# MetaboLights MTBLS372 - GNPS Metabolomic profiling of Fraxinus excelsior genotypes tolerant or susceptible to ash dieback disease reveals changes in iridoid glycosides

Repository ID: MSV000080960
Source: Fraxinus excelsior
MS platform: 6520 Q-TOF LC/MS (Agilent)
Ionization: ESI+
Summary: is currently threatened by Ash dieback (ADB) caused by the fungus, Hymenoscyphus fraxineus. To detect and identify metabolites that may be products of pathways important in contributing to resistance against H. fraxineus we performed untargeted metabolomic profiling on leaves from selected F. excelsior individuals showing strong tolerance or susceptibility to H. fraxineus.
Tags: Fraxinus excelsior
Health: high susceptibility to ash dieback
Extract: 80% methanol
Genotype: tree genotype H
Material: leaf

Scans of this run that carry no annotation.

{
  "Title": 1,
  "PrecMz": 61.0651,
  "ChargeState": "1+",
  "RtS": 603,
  "mz": [43.054,40.492,41.038,43.164,43.187],
  "abundance": [999,244,111,41,41]
}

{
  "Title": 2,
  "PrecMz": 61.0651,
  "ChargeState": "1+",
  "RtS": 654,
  "mz": [43.058,40.495,45.776,43.113],
  "abundance": [999,623,65,46]
}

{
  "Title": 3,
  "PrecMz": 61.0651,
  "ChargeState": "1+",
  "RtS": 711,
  "mz": [43.054,40.493,43.097,41.034,40.524,43.263,46.881],
  "abundance": [999,295,110,90,63,43,40]
}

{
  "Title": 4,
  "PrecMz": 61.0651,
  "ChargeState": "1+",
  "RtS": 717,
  "mz": [43.055,40.498,41.044,53.021,44.062,43.084,44.079,55.952,50.084,40.600],
  "abundance": [999,727,336,205,123,84,52,50,45,43]
}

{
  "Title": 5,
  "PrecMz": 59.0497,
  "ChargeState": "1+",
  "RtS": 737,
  "mz": [59.049,43.055,40.494,41.038,43.018,43.399,41.266,41.110],
  "abundance": [999,152,125,122,41,16,13,10]
}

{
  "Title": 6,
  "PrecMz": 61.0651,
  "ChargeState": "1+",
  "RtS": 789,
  "mz": [43.057,41.036,43.772,51.592,41.062,58.507],
  "abundance": [999,183,41,40,38,37]
}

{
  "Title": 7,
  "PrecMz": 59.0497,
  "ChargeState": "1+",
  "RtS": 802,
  "mz": [59.049,40.494,43.054,41.038,43.020,40.531,45.020,43.097,41.293,41.986],
  "abundance": [999,227,111,93,30,15,13,11,10,8]
}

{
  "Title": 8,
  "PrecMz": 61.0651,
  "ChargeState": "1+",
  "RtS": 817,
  "mz": [43.055,40.493,40.999,41.040,40.510,48.477,44.016,41.068,43.227,48.500],
  "abundance": [999,636,380,324,183,182,132,79,51,46]
}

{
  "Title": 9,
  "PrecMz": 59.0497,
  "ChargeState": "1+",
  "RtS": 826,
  "mz": [59.049,43.054,41.039,43.019,40.495,43.095,42.032],
  "abundance": [999,425,111,95,80,20,19]
}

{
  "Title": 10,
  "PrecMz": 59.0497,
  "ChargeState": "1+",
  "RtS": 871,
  "mz": [59.049,40.493,43.053,40.996,41.040,46.504,42.046,42.032],
  "abundance": [999,172,125,74,46,27,6,5]
}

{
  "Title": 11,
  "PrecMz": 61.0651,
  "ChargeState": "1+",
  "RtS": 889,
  "mz": [43.053,41.037,41.283,43.089,46.767],
  "abundance": [999,120,67,63,53]
}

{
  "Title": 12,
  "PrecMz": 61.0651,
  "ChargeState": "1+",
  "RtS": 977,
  "mz": [43.055,44.016,44.066,40.064,41.506],
  "abundance": [999,293,260,55,54]
}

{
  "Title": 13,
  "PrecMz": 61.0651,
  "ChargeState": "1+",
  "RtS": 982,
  "mz": [40.495,43.056,41.038,42.007,42.019,40.552,42.780,43.117],
  "abundance": [999,657,602,195,134,84,54,48]
}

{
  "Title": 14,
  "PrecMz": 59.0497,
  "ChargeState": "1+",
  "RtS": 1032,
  "mz": [59.050,43.054,40.496,42.034,41.042,43.323,43.087,53.020,42.067],
  "abundance": [999,127,84,76,34,18,16,14,7]
}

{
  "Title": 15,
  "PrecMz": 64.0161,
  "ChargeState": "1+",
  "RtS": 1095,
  "mz": [61.486,57.958,50.902,61.521,57.896,61.556,59.303],
  "abundance": [999,177,104,95,76,70,57]
}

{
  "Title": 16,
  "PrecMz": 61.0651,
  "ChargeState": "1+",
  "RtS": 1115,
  "mz": [43.055,49.002,40.491,59.276,52.893,43.134,43.111],
  "abundance": [999,170,136,60,50,50,48]
}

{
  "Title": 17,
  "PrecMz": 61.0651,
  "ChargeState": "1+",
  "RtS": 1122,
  "mz": [43.053,41.039,40.492,44.058,45.246,43.547,43.115],
  "abundance": [999,568,495,182,56,48,47]
}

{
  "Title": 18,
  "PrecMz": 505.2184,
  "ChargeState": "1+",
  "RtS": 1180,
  "mz": [188.069,205.096,189.071,146.059,206.100],
  "abundance": [999,236,166,65,30]
}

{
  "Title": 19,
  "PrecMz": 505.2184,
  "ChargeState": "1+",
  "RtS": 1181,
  "mz": [188.067,205.094,189.071,146.057,188.184],
  "abundance": [999,232,143,85,37]
}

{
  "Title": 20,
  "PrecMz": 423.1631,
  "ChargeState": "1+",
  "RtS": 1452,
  "mz": [165.053,331.116,151.037,166.057,332.118,199.094,181.084,165.166],
  "abundance": [999,245,170,110,51,49,48,35]
}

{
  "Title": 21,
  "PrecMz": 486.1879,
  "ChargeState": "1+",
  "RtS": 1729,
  "mz": [143.046,284.126,486.189,121.063,306.110,144.046,164.071,454.158,285.134,122.068],
  "abundance": [999,812,175,174,155,130,102,54,53,39]
}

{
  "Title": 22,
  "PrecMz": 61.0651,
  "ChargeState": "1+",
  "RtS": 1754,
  "mz": [43.057,44.057,41.037,43.116],
  "abundance": [999,205,108,48]
}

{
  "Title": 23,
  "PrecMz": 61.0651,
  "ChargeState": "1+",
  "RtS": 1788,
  "mz": [41.038,43.055,49.000,49.023,41.069,50.372,43.113,59.547],
  "abundance": [999,571,357,102,67,50,49,42]
}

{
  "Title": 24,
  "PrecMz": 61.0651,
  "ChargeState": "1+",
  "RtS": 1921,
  "mz": [43.053,42.037,48.207,41.034,43.194,43.302,48.857,41.046],
  "abundance": [999,128,39,37,34,34,32,31]
}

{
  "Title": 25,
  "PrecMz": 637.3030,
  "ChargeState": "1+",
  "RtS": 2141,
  "mz": [581.357,581.242,582.357,547.337,533.325,489.297,582.245,525.179,621.385,548.333],
  "abundance": [999,343,330,246,152,129,123,111,76,67]
}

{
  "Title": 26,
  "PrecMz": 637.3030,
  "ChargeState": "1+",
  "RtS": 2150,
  "mz": [581.357,581.238,582.364,547.339,582.243,637.299,533.323,548.347,525.179,475.281],
  "abundance": [999,430,275,166,148,108,100,94,93,89]
}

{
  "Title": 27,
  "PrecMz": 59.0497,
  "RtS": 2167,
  "mz": [59.049,43.018,43.053,41.040,44.053,55.988,43.111,48.380,43.197,43.140],
  "abundance": [999,427,362,56,48,31,24,19,19,17]
}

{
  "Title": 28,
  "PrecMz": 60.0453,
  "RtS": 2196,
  "mz": [60.044,43.018,43.054,42.038,44.010,41.047,43.395,43.122,42.709,44.289],
  "abundance": [999,470,140,73,62,48,44,38,38,35]
}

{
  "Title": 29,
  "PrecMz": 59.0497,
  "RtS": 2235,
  "mz": [43.019,59.048,44.221,44.022,42.057,42.029,43.609,42.693,41.437,42.647],
  "abundance": [999,734,97,96,69,57,56,40,39,38]
}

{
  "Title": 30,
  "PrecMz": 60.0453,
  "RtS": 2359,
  "mz": [60.047,43.018,44.012,41.036,42.034,43.056,45.104,42.092,53.149,49.419],
  "abundance": [999,350,164,154,130,120,40,34,28,17]
}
